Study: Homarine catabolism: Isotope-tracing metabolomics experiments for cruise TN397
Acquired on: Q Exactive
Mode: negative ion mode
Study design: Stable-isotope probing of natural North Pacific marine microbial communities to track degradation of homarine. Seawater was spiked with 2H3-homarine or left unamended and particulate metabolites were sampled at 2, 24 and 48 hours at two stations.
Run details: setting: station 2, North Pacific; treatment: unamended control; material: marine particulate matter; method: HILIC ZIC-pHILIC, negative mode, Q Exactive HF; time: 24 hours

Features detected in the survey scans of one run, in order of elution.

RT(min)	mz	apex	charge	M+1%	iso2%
18.82	300.8539	3.9e4	-	-	-
18.82	227.0575	3.8e4	-	-	-
18.84	61.0269	7.1e4	-	-	-
18.84	260.8613	4.0e4	-	-	-
18.85	61.0430	4.3e4	-	-	-
18.85	139.9300	4.3e4	-	-	-
18.87	136.9390	7.9e4	-	-	-
18.87	93.0002	4.9e4	-	-	-
18.90	61.0174	2.8e5	-	-	-
18.93	215.0094	4.7e4	-	-	-
18.95	214.0784	5.1e4	-	-	-
18.98	61.0271	1.0e5	-	-	-
18.99	256.9465	4.6e4	-	-	-
19.02	61.1153	1.8e5	-	-	-
19.02	122.0344	4.2e4	-	-	-
19.02	135.9817	4.0e4	-	-	-
19.04	61.0173	2.7e5	-	-	-
19.04	94.0286	4.0e4	-	-	-
19.04	117.0910	3.8e4	-	-	-
19.09	116.9274	3.1e5	-	-	-
19.09	145.0973	5.0e4	-	-	-
19.10	91.0209	2.3e5	-	-	-
19.10	61.0020	1.8e5	-	-	-
19.15	61.0266	7.0e4	-	-	-
19.16	149.9618	6.3e4	-	-	-
19.18	61.0367	6.8e4	-	-	-
19.21	61.1153	1.8e5	-	-	-
19.30	212.2363	4.0e4	-	-	-
19.32	61.0173	4.9e5	-	-	-
19.33	98.9657	4.3e5	-	-	-
19.33	107.0352	3.2e5	-	-	-
19.33	98.9547	1.8e5	-	-	-
19.33	136.9390	1.8e5	-	-	-
19.33	132.0557	1.5e5	-	-	-
19.33	80.9156	1.5e5	-	-	-
19.33	78.9177	1.1e5	-	-	-
19.33	105.0447	5.5e4	-	-	-
19.33	118.0399	4.6e4	-	-	-
19.37	143.1068	1.5e5	-	-	-
19.41	61.0367	7.0e4	-	-	-
19.51	83.0239	4.0e5	-	-	-
19.51	61.0012	2.9e5	-	-	-
19.52	107.0352	4.0e5	-	-	-
19.52	136.9390	2.0e5	-	-	-
19.52	132.0557	1.7e5	-	-	-
19.52	80.9157	1.6e5	-	-	-
19.52	98.9547	1.6e5	-	-	-
19.52	121.0508	1.2e5	-	-	-
19.52	78.9177	1.2e5	-	-	-
19.52	136.0506	7.8e4	-	-	-
19.52	133.0509	6.5e4	-	-	-
19.52	131.0353	5.8e4	-	-	-
19.52	108.0192	5.2e4	-	-	-
19.52	61.0430	4.3e4	-	-	-
19.52	163.0618	4.2e4	-	-	-
19.52	130.0400	4.1e4	-	-	-
19.52	90.0086	4.0e4	-	-	-
19.54	148.0507	8.6e4	-	-	-
19.54	122.0349	7.3e4	-	-	-
19.54	120.0556	6.8e4	-	-	-
19.54	205.1593	5.7e4	-	-	-
19.54	118.0399	5.2e4	-	-	-
19.54	137.0346	5.0e4	-	-	-
19.54	150.0664	4.9e4	-	-	-
19.54	84.0191	3.8e4	-	-	-
19.54	115.0026	3.8e4	-	-	-
19.57	92.9588	4.7e4	-	-	-
19.60	116.9274	3.0e5	-	-	-
19.63	157.0112	8.1e4	-	-	-
19.65	61.0271	8.7e4	-	-	-
19.66	214.0807	9.2e4	-	-	-
19.66	211.9121	5.9e4	-	-	-
19.68	76.9902	4.2e5	-	-	-
19.69	61.0430	3.9e4	-	-	-
19.71	98.9657	4.1e5	-	-	-
19.82	61.0358	9.6e4	-	-	-
19.84	61.0034	9.2e4	-	-	-
19.84	61.9981	8.4e4	-	-	-
19.84	211.9117	4.4e4	-	-	-
19.85	173.1037	2.7e5	-	-	-
19.87	135.9441	3.1e5	-	-	-
19.87	117.0910	4.4e4	-	-	-
19.87	337.9064	3.8e4	-	-	-
19.88	131.0816	5.9e4	-	-	-
19.90	214.0791	9.3e4	-	-	-
19.90	94.9919	8.7e4	-	-	-
19.91	102.9875	5.3e4	-	-	-
19.96	137.9396	1.3e5	-	-	-
19.96	213.0734	9.2e4	-	-	-
19.99	106.0399	4.1e5	-	-	-
19.99	61.0430	3.9e4	-	-	-
20.02	98.9657	3.8e5	-	-	-
20.04	92.9588	4.9e4	-	-	-
20.10	61.0175	1.8e5	-	-	-
20.10	114.0186	7.1e4	-	-	-
20.12	256.9465	4.3e4	-	-	-
20.12	199.1698	4.1e4	-	-	-
20.13	107.0352	2.0e5	-	-	-
20.13	132.0557	1.1e5	-	-	-
20.13	213.0735	9.6e4	-	-	-
20.13	122.0349	8.2e4	-	-	-
20.13	145.0509	7.4e4	-	-	-
20.13	105.0447	7.2e4	-	-	-
20.13	94.0286	4.0e4	-	-	-
20.13	121.0508	3.9e4	-	-	-
20.15	98.9657	3.9e5	-	-	-
20.15	158.0157	4.3e4	-	-	-
20.15	93.0002	4.2e4	-	-	-
20.18	228.0696	5.1e4	-	-	-
20.18	102.0549	4.6e4	-	-	-
20.18	238.8916	4.1e4	-	-	-
20.19	61.0011	2.9e5	-	-	-
20.24	61.0359	8.2e4	-	-	-
20.27	61.0041	6.6e4	-	-	-
20.30	61.0089	6.2e4	-	-	-
20.33	122.0349	4.7e4	-	-	-
20.35	272.9243	3.9e4	-	-	-
20.36	132.0557	9.6e4	-	-	-
20.36	61.0270	8.0e4	-	-	-
20.36	145.0511	5.4e4	-	-	-
20.40	214.0804	7.7e4	-	-	-
20.40	96.0080	4.3e4	-	-	-
20.41	107.0240	5.3e4	-	-	-
20.41	61.0430	4.0e4	-	-	-
20.49	174.9404	3.8e4	-	-	-
20.52	61.0165	4.8e5	-	-	-
20.55	61.0171	4.2e5	-	-	-
20.60	214.0806	7.6e4	-	-	-
20.61	61.0041	5.3e4	-	-	-
20.64	61.0081	5.6e4	-	-	-
20.68	61.0367	6.2e4	-	-	-
20.69	61.0174	2.6e5	-	-	-
20.69	263.9117	4.8e4	-	-	-
20.71	61.0269	7.2e4	-	-	-
20.79	72.0079	5.6e4	-	-	-
20.82	61.0010	3.2e5	-	-	-
20.83	61.0367	6.4e4	-	-	-
20.88	61.0041	5.8e4	-	-	-
20.89	61.1153	1.8e5	-	-	-
20.89	121.0508	6.8e4	-	-	-
20.91	107.0352	1.4e5	-	-	-
20.91	263.9120	4.4e4	-	-	-
20.96	61.0010	3.1e5	-	-	-
20.97	80.0106	4.5e4	-	-	-
21.00	61.0101	5.6e4	-	-	-
21.00	143.0705	4.3e4	-	-	-
21.02	130.0400	4.8e4	-	-	-
21.03	61.9981	8.8e4	-	-	-
21.10	157.0113	6.6e4	-	-	-
21.10	272.9244	4.1e4	-	-	-
21.11	61.0046	6.4e4	-	-	-
21.11	92.9588	3.8e4	-	-	-
21.13	61.0174	3.3e5	-	-	-
21.17	211.9116	3.8e4	-	-	-
21.21	158.0157	3.9e4	-	-	-
21.22	61.0368	6.2e4	-	-	-
21.24	263.9118	4.7e4	-	-	-
21.25	61.0086	8.6e4	-	-	-
21.25	68.0242	5.3e4	-	-	-
21.28	214.0809	7.9e4	-	-	-
21.30	61.1153	1.9e5	-	-	-
21.30	61.0359	9.3e4	-	-	-
21.30	72.9919	4.0e4	-	-	-
21.30	112.0142	3.8e4	-	-	-
21.31	61.0088	1.0e5	-	-	-
21.31	213.0735	8.6e4	-	-	-
21.36	61.0270	8.2e4	-	-	-
21.36	96.0080	4.5e4	-	-	-
21.38	61.0174	3.7e5	-	-	-
21.38	117.9276	4.1e4	-	-	-
21.41	96.9590	4.4e5	-	-	-
21.41	214.0801	7.5e4	-	-	-
21.44	211.9120	6.0e4	-	-	-
21.44	135.9817	3.8e4	-	-	-
21.45	132.0558	1.5e5	-	-	-
21.45	136.0507	9.8e4	-	-	-
21.45	122.0347	7.0e4	-	-	-
21.45	145.0511	6.2e4	-	-	-
21.45	107.0239	4.8e4	-	-	-
21.47	107.0352	2.7e5	-	-	-
21.49	61.0430	4.3e4	-	-	-
21.49	228.0696	4.1e4	-	-	-
21.49	215.0095	3.9e4	-	-	-
21.50	213.0735	8.3e4	-	-	-
21.50	172.9761	7.1e4	-	-	-
21.50	188.9537	5.2e4	-	-	-
21.50	99.0076	4.6e4	-	-	-
21.52	144.9745	4.5e4	-	-	-
21.55	61.1153	1.8e5	-	-	-
21.56	61.0046	7.2e4	-	-	-
21.61	130.0400	4.4e4	-	-	-
21.63	61.0042	6.5e4	-	-	-
21.63	272.9242	4.8e4	-	-	-
21.64	163.0617	4.4e4	-	-	-
21.66	61.0271	9.1e4	-	-	-
21.67	199.1700	4.1e4	-	-	-
21.72	61.0087	1.1e5	-	-	-
21.77	136.9390	6.4e4	-	-	-
21.80	61.0430	4.7e4	-	-	-
21.83	188.9538	4.5e4	-	-	-
21.86	61.0013	2.3e5	-	-	-
21.86	118.0399	4.1e4	-	-	-
21.89	211.9119	5.0e4	-	-	-
21.89	61.9695	4.7e4	-	-	-
21.92	172.0067	4.1e4	-	-	-
21.98	61.0172	4.4e5	-	-	-
22.00	61.0268	7.3e4	-	-	-
22.00	174.9404	4.2e4	-	-	-
22.01	61.0087	1.2e5	-	-	-
22.01	271.9006	4.3e4	-	-	-
22.01	199.1699	3.8e4	-	-	-
22.09	61.0367	5.2e4	-	-	-
22.11	263.9118	4.2e4	-	-	-
22.11	256.9465	3.9e4	-	-	-
22.12	61.0086	1.2e5	-	-	-
22.19	61.0269	7.7e4	-	-	-
22.23	61.0011	2.9e5	-	-	-
22.23	94.0286	3.9e4	-	-	-
22.27	61.0086	1.1e5	-	-	-
22.31	68.0242	5.1e4	-	-	-
22.34	214.0787	6.9e4	-	-	-
22.39	61.0359	8.4e4	-	-	-
22.39	72.9919	4.4e4	-	-	-
22.39	227.0575	4.1e4	-	-	-
22.41	83.0239	5.0e5	-	-	-
22.41	122.0348	7.5e4	-	-	-
22.41	69.0082	4.1e4	-	-	-
22.42	61.0087	1.1e5	-	-	-
22.42	61.0272	8.7e4	-	-	-
22.44	96.0556	4.1e4	-	-	-
22.45	214.0808	8.5e4	-	-	-
22.45	61.0042	7.6e4	-	-	-
22.47	98.0236	1.2e5	-	-	-
22.47	61.0430	4.6e4	-	-	-
22.50	61.1153	2.1e5	-	-	-
22.53	199.1699	3.8e4	-	-	-
22.58	213.0735	8.2e4	-	-	-
22.58	211.9120	6.7e4	-	-	-
22.58	212.2352	3.9e4	-	-	-
22.59	92.0494	1.7e5	-	-	-
22.61	215.0095	3.9e4	-	-	-
22.62	61.0268	6.2e4	-	-	-
22.67	122.0348	6.3e4	-	-	-
22.68	136.0507	1.0e5	-	-	-
22.68	65.9974	4.5e4	-	-	-
22.76	61.0087	1.1e5	-	-	-
22.76	61.0272	6.8e4	-	-	-
22.81	61.0010	3.4e5	-	-	-
22.81	61.0045	6.0e4	-	-	-
22.86	122.0348	8.3e4	-	-	-
22.89	61.0174	3.5e5	-	-	-
22.90	199.1699	4.4e4	-	-	-
22.90	116.0787	3.8e4	-	-	-
22.94	109.0396	4.2e5	-	-	-
22.98	122.0347	1.1e5	-	-	-
23.00	189.0777	4.6e4	-	-	-
23.01	96.9589	4.5e5	-	-	-
23.04	164.0458	5.1e4	-	-	-
23.04	67.0289	4.2e4	-	-	-
23.07	256.9465	3.9e4	-	-	-
23.09	179.0567	4.1e4	-	-	-
23.11	132.0557	1.9e5	-	-	-
23.11	61.0269	7.0e4	-	-	-
23.17	96.9589	3.9e5	-	-	-
23.17	122.0348	2.0e5	-	-	-
23.21	61.9961	4.5e5	-	-	-
23.21	135.9817	4.5e4	-	-	-
23.23	61.0087	1.2e5	-	-	-
23.23	140.0455	6.7e4	-	-	-
23.23	190.9181	5.6e4	-	-	-
23.25	96.9589	3.1e5	-	-	-
23.25	87.0440	2.6e5	-	-	-
23.25	61.0269	8.7e4	-	-	-
23.25	205.1593	3.8e4	-	-	-
23.26	228.0696	4.9e4	-	-	-
23.28	191.9751	9.2e4	-	-	-
23.28	157.0112	6.2e4	-	-	-
23.29	130.0400	8.5e4	-	-	-
23.29	174.9404	4.7e4	-	-	-
23.31	61.0013	2.6e5	-	-	-
23.31	117.9276	4.3e4	-	-	-
23.34	155.0454	4.8e4	-	-	-
23.37	107.0356	3.5e5	-	-	-
23.39	133.9841	2.5e5	-	-	-
23.39	207.9528	6.6e4	-	-	-
23.40	143.0704	5.1e4	-	-	-
23.46	61.0359	1.0e5	-	-	-
23.46	138.0299	9.9e4	-	-	-
23.46	123.0189	8.4e4	-	-	-
23.46	173.0825	4.3e4	-	-	-
23.46	202.0731	4.1e4	-	-	-
23.48	122.0349	4.9e5	-	-	-
23.48	61.1154	2.1e5	-	-	-
23.48	61.0087	1.4e5	-	-	-
23.48	222.9296	6.4e4	-	-	-
23.49	132.0557	4.2e5	1	8	-
23.49	149.0540	4.9e4	-	-	-
23.49	188.0573	4.2e4	-	-	-
23.51	61.0174	4.3e5	-	-	-
23.51	211.9120	5.2e4	-	-	-
23.56	74.0235	4.3e5	-	-	-
23.57	107.0239	4.4e5	-	-	-
23.57	132.0557	4.2e5	-	-	-
23.57	61.0088	1.3e5	-	-	-
23.57	98.0348	1.2e5	-	-	-
23.57	216.0887	4.7e4	-	-	-
23.59	119.0240	1.8e5	-	-	-
23.59	172.0067	5.0e4	-	-	-
23.60	208.9495	7.0e4	-	-	-
23.62	81.0446	3.1e5	-	-	-
23.62	108.0192	3.0e5	-	-	-
23.62	88.0392	4.4e4	-	-	-
23.63	120.9713	4.7e4	-	-	-
23.65	172.0621	4.5e4	-	-	-
23.66	61.0175	3.1e5	-	-	-
23.68	61.9981	1.0e5	-	-	-
23.68	213.0735	7.2e4	-	-	-
23.68	156.9423	6.4e4	-	-	-
23.68	96.9762	6.1e4	-	-	-
23.68	160.0619	4.8e4	-	-	-
23.68	248.9659	4.0e4	-	-	-
23.69	127.0138	5.7e4	-	-	-
23.69	186.0778	5.3e4	-	-	-
23.69	188.0573	4.6e4	-	-	-
23.69	190.0728	4.3e4	-	-	-
23.73	96.9589	4.9e5	-	-	-
23.73	214.0803	7.0e4	-	-	-
23.74	216.0888	3.9e4	-	-	-
23.76	61.0087	1.4e5	-	-	-
23.76	93.0195	4.4e4	-	-	-
23.76	174.9405	4.2e4	-	-	-
23.80	61.0430	4.6e4	-	-	-
23.83	133.0397	1.2e5	-	-	-
23.83	99.0440	4.6e4	-	-	-
23.85	123.0301	5.6e4	-	-	-
23.86	135.0666	4.9e4	-	-	-
23.86	135.0383	4.9e4	-	-	-
23.86	140.0345	4.1e4	-	-	-
23.86	217.0727	4.0e4	-	-	-
23.86	76.9968	3.9e4	-	-	-
23.88	170.0563	5.8e4	-	-	-
23.89	107.0355	4.9e5	-	-	-
23.89	111.9879	4.1e4	-	-	-
23.91	127.0390	5.9e4	-	-	-
23.91	163.0506	5.7e4	-	-	-
23.91	160.0620	5.5e4	-	-	-
23.91	203.0570	5.4e4	-	-	-
23.91	165.0773	4.8e4	-	-	-
23.93	146.0714	1.0e5	-	-	-
23.93	228.0886	5.2e4	-	-	-
23.93	164.0821	4.3e4	-	-	-
23.94	138.9134	5.6e4	-	-	-
23.96	88.0028	1.6e5	-	-	-
23.96	61.0270	9.4e4	-	-	-
23.96	125.0710	5.3e4	-	-	-
23.96	123.0077	4.6e4	-	-	-
23.97	61.0014	2.3e5	-	-	-
23.97	120.0192	1.6e5	-	-	-
23.97	96.0443	4.2e4	-	-	-
23.99	61.9959	4.9e5	-	-	-
23.99	186.0779	4.5e4	-	-	-
24.00	94.9919	3.1e5	-	-	-
24.00	61.0046	1.1e5	-	-	-
24.00	92.9662	5.3e4	-	-	-
24.00	181.0723	5.0e4	-	-	-
24.00	140.0344	4.8e4	-	-	-
24.00	227.0574	4.1e4	-	-	-
24.02	87.0440	3.0e5	-	-	-
24.02	72.0079	2.1e5	-	-	-
24.02	142.0401	5.5e4	-	-	-
24.02	173.0825	5.1e4	-	-	-
24.02	117.0447	4.6e4	-	-	-
24.02	109.0145	4.4e4	-	-	-
24.02	117.0295	4.3e4	-	-	-
24.03	121.0396	4.3e5	-	-	-
24.03	105.0447	3.6e5	-	-	-
24.03	93.0334	2.7e5	-	-	-
24.03	101.0345	1.8e5	-	-	-
24.05	136.0142	7.5e4	-	-	-
24.05	203.0933	4.8e4	-	-	-
24.05	118.0036	4.4e4	-	-	-
24.05	112.0267	4.3e4	-	-	-
24.05	106.0159	4.0e4	-	-	-
24.06	145.0511	3.6e5	-	-	-
24.06	61.0363	9.4e4	-	-	-
24.06	166.0250	4.9e4	-	-	-
24.06	174.9404	4.3e4	-	-	-
24.06	192.0773	4.2e4	-	-	-
24.06	99.0440	4.2e4	-	-	-
24.06	111.0077	4.0e4	-	-	-
24.10	61.0174	5.0e5	-	-	-
24.10	61.0005	4.9e5	-	-	-
24.10	207.0522	4.8e4	-	-	-
24.10	90.0185	4.3e4	-	-	-
24.10	75.0188	4.2e4	-	-	-
24.10	98.0429	3.9e4	-	-	-
24.10	84.0206	3.8e4	-	-	-
24.11	117.0546	5.6e4	-	-	-
24.11	198.0225	5.6e4	-	-	-
24.11	163.0505	5.0e4	-	-	-
